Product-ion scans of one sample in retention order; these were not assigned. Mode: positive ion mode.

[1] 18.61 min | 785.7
mz,intensity
507.6,7
549.5,4
567.5,16
621.6,3
681.6,45
699.7,8
723.6,7
725.5,29
741.6,100
767.6,10

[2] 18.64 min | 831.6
mz,intensity
509.5,3
527.5,5
595.7,4
613.6,4
683.7,6
725.6,8
727.7,13
743.7,15
745.6,5
769.5,41
771.8,10
787.6,100
809.2,3
810.1,4
813.6,78

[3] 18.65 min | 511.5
mz,intensity
377.6,8
379.4,6
397.4,9
415.4,13
433.5,56
451.4,100
475.5,5
493.5,51

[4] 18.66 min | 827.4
mz,intensity
523.6,33
549.4,4
609.7,4
679.6,5
683.4,5
701.5,7
721.9,4
723.6,12
725.5,6
739.5,18
741.5,17
765.5,3
767.6,5
783.5,100
809.6,8

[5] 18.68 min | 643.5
mz,intensity
397.4,4
415.6,10
433.5,18
451.4,23
475.4,13
493.6,16
511.5,4
529.4,4
565.6,19
583.5,58
625.6,100

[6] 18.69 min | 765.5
mz,intensity
267.6,5
325.6,4
433.5,4
451.4,4
479.3,19
486.8,9
529.5,20
545.1,3
547.7,7
549.6,4
635.4,3
639.6,29
661.5,11
663.6,6
679.5,100
681.6,3
683.7,18
687.4,3
702.2,9
705.5,20
707.6,7
719.5,5
721.7,50
723.4,9
741.6,14
743.1,14
743.9,4
747.1,8
747.7,22
751.0,5
753.3,22
754.4,10

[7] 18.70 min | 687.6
mz,intensity
379.5,5
393.5,5
397.3,4
415.4,5
433.5,14
451.5,22
469.5,6
615.4,9
625.7,6
626.7,6
627.6,45
643.6,100
651.6,5
669.6,13

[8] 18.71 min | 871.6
mz,intensity
327.2,5
507.6,63
549.5,3
567.6,49
705.8,5
723.6,31
741.6,4
749.7,13
765.5,3
767.6,65
783.7,23
785.5,6
793.6,19
809.7,7
811.5,100
827.6,71
853.6,19

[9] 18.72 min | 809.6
mz,intensity
683.6,15
705.6,4
723.7,42
765.6,100

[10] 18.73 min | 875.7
mz,intensity
553.7,21
571.5,12
705.7,3
709.7,4
727.6,25
739.6,4
745.7,7
753.6,4
769.7,18
771.6,17
787.8,68
789.0,5
789.7,17
797.6,8
807.6,5
813.7,35
815.6,62
831.6,100
857.6,85

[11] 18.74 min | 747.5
mz,intensity
267.3,4
397.4,3
433.3,6
451.5,11
469.5,8
511.4,11
527.7,3
529.5,13
625.6,5
643.6,9
661.5,5
669.6,4
685.7,32
687.5,13
688.6,9
703.6,100
729.5,55

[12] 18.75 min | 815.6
mz,intensity
415.3,4
433.5,5
451.3,4
475.6,5
493.5,7
511.5,7
597.6,11
667.7,7
709.6,4
711.6,17
727.6,19
737.8,6
752.4,3
753.7,5
755.7,36
771.6,100
797.6,47

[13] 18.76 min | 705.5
mz,intensity
451.5,11
469.5,13
633.6,6
645.5,8
647.5,4
669.6,5
687.6,100
705.7,5

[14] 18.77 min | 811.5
mz,intensity
507.5,7
585.5,5
625.4,9
627.6,9
643.6,18
663.6,5
665.6,9
667.6,5
684.9,4
685.6,45
705.6,7
707.5,3
723.6,17
724.9,13
725.6,69
746.8,4
749.7,3
751.6,9
765.5,6
767.5,100
789.1,14
792.9,3

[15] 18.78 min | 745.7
mz,intensity
509.6,5
527.5,13
641.6,8
669.6,6
683.6,26
685.6,16
701.6,100
727.6,39

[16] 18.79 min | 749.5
mz,intensity
266.3,3
268.5,3
313.6,4
352.3,4
375.5,3
378.2,4
381.2,4
399.3,11
433.6,8
435.2,13
452.6,13
453.4,5
470.5,4
471.5,5
493.5,3
513.4,5
530.1,4
531.6,6
557.6,4
575.4,4
597.1,4
617.6,6
623.5,10
645.7,3
663.5,100
671.4,7
677.6,42
678.6,8
687.5,19
689.6,32
691.6,8
705.6,58
720.3,8
723.7,4
731.7,44
749.7,14

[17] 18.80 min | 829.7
mz,intensity
525.6,12
707.6,8
723.7,9
725.7,14
741.7,8
743.7,4
767.6,20
769.5,8
785.6,100
811.5,31

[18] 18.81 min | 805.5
mz,intensity
569.4,10
587.6,11
679.6,3
683.6,6
700.8,4
701.7,8
719.6,38
743.7,34
745.7,9
761.6,83
769.7,13
787.7,100

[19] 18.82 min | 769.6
mz,intensity
491.6,10
551.5,44
637.6,4
647.6,3
665.5,24
683.6,9
707.6,5
709.6,36
725.6,100
751.7,8

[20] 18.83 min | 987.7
mz,intensity
371.3,5
491.5,10
533.4,6
551.5,42
767.7,6
811.7,17
839.7,13
855.6,18
857.7,6
869.5,5
883.6,15
899.7,71
901.5,5
927.6,6
943.7,100
969.7,3

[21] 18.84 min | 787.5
mz,intensity
491.6,3
509.7,5
551.6,9
569.6,20
623.6,4
683.6,41
701.6,4
725.7,5
727.6,31
742.8,9
743.6,100
769.6,8

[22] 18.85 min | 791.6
mz,intensity
665.6,49
705.5,59
729.6,11
731.7,5
745.7,4
747.5,100
769.3,4
773.7,14

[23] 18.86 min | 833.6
mz,intensity
527.4,4
671.5,4
727.7,12
729.6,6
745.7,11
769.5,5
770.3,4
771.7,21
777.8,3
789.7,61
815.7,100
819.1,4

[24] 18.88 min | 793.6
mz,intensity
647.6,5
667.6,100
707.1,5
707.8,47
749.5,20

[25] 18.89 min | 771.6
mz,intensity
517.6,3
552.6,9
553.6,4
649.7,5
667.7,7
693.7,5
709.7,15
711.6,8
726.6,16
727.7,22
753.5,100

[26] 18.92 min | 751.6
mz,intensity
382.3,4
383.4,4
399.4,4
400.4,6
401.4,3
417.4,3
419.5,6
435.5,6
436.5,8
437.4,16
453.5,5
454.6,7
455.6,8
515.1,6
587.6,4
617.6,3
618.5,5
619.5,14
647.5,14
655.4,14
665.6,33
672.5,3
673.5,25
683.7,100
691.6,35
707.7,25
715.5,4
730.9,3
733.6,18

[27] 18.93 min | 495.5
mz,intensity
201.2,5
253.2,5
363.4,3
381.5,9
417.5,24
435.4,100
477.5,11

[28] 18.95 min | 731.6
mz,intensity
399.5,5
417.5,11
435.5,27
453.4,36
495.5,7
513.5,9
617.6,5
653.5,14
671.6,100
687.6,9
713.6,12

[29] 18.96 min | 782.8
mz,intensity
607.7,6
667.5,65
668.6,18
669.7,5
685.6,3
707.7,8
717.3,3
725.6,7
726.5,8
727.7,18
738.0,4
738.8,4
739.6,9
753.6,6
759.8,5
760.5,9
769.5,14
770.7,15
771.6,100
772.5,9

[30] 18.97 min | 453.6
mz,intensity
145.1,4
159.1,6
169.0,4
171.1,3
183.2,6
187.2,5
199.2,3
209.1,3
225.3,3
233.1,4
239.2,3
251.3,4
253.3,17
267.3,3
271.3,15
275.2,6
291.4,4
299.4,3
319.3,6
321.3,3
337.5,11
339.5,4
343.4,4
345.4,5
347.4,6
351.5,4
363.4,4
365.4,10
379.5,4
381.3,4
383.6,5
399.4,3
407.5,4
417.6,17
425.6,6
435.4,100

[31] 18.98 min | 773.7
mz,intensity
651.7,4
669.5,4
695.6,4
711.6,14
729.6,26
755.6,100

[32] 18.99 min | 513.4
mz,intensity
319.6,4
381.4,13
399.4,15
417.5,14
435.5,51
439.9,6
453.5,100
454.3,9
477.6,3
495.5,29

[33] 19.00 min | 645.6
mz,intensity
241.5,5
319.3,4
345.6,3
361.5,5
365.6,4
379.2,4
381.5,5
398.7,4
415.6,4
417.4,21
434.5,6
435.4,45
451.5,3
453.4,16
477.6,11
495.0,6
495.7,26
512.9,3
513.5,12
520.6,43
531.5,8
545.6,4
567.6,12
585.5,100
599.6,4
627.7,48

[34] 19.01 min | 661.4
mz,intensity
229.1,4
295.4,4
299.2,4
333.4,6
351.7,6
375.4,11
433.5,23
442.7,6
443.5,14
451.5,35
461.3,8
465.5,6
469.7,18
477.0,9
485.6,4
511.2,48
514.2,8
517.6,5
523.4,16
529.6,38
530.5,7
535.6,5
545.6,5
547.6,11
567.7,6
583.3,16
587.8,9
589.6,100
590.3,6
601.5,54
617.7,21
625.7,8
633.7,6
643.6,94
648.1,18
661.6,75

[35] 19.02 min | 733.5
mz,intensity
399.5,4
400.4,3
417.4,3
418.4,5
419.5,6
435.5,5
436.5,11
437.5,18
453.6,8
454.5,15
455.5,17
495.8,4
497.1,5
514.4,3
515.6,4
618.6,3
619.6,5
654.6,10
655.6,21
671.6,6
672.7,35
673.5,100
688.6,6
689.6,8
715.6,16

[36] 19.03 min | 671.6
mz,intensity
201.1,5
219.1,5
233.2,4
365.4,3
399.6,5
417.3,13
435.5,72
453.5,100
563.5,5
627.6,39
653.5,6
656.6,5

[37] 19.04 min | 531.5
mz,intensity
173.2,6
184.2,7
243.3,4
251.2,7
253.4,8
255.2,5
269.2,3
271.4,5
277.3,5
289.2,22
295.2,6
311.5,12
319.3,4
329.5,6
339.2,4
345.6,5
363.3,5
371.3,4
381.4,16
399.5,12
407.4,5
415.3,5
416.9,6
417.5,66
431.5,4
435.4,34
439.4,7
453.0,10
453.6,93
459.1,4
471.4,100
495.5,3
501.8,5
513.4,45
531.3,4

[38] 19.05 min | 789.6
mz,intensity
553.5,4
571.7,6
685.8,8
703.5,4
727.6,37
729.6,5
745.6,100
771.6,54

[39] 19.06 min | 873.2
mz,intensity
508.5,4
509.5,7
550.8,3
551.6,15
567.4,4
568.5,10
569.6,48
653.5,3
724.4,31
725.6,28
727.5,4
741.5,6
742.6,4
743.7,7
750.6,3
751.7,10
766.5,5
767.6,26
768.7,19
769.7,40
784.5,38
785.6,54
786.5,5
787.6,7
793.7,3
795.7,13
810.6,7
811.6,26
812.6,22
813.6,50
828.6,73
829.7,100
837.6,4
854.7,19
855.7,52
873.2,3

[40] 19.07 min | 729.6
mz,intensity
433.5,5
451.5,5
493.5,5
511.4,5
625.6,11
651.6,8
667.7,7
669.6,44
685.6,100
711.5,37

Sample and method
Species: Actaea racemosa
Acquired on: LTQ XL
Material: seed extract
Title: Analysis of botanicals and botanical supplements by LC-MS/MS-based molecular networking: approaches for annotating plant metabolites and authentication
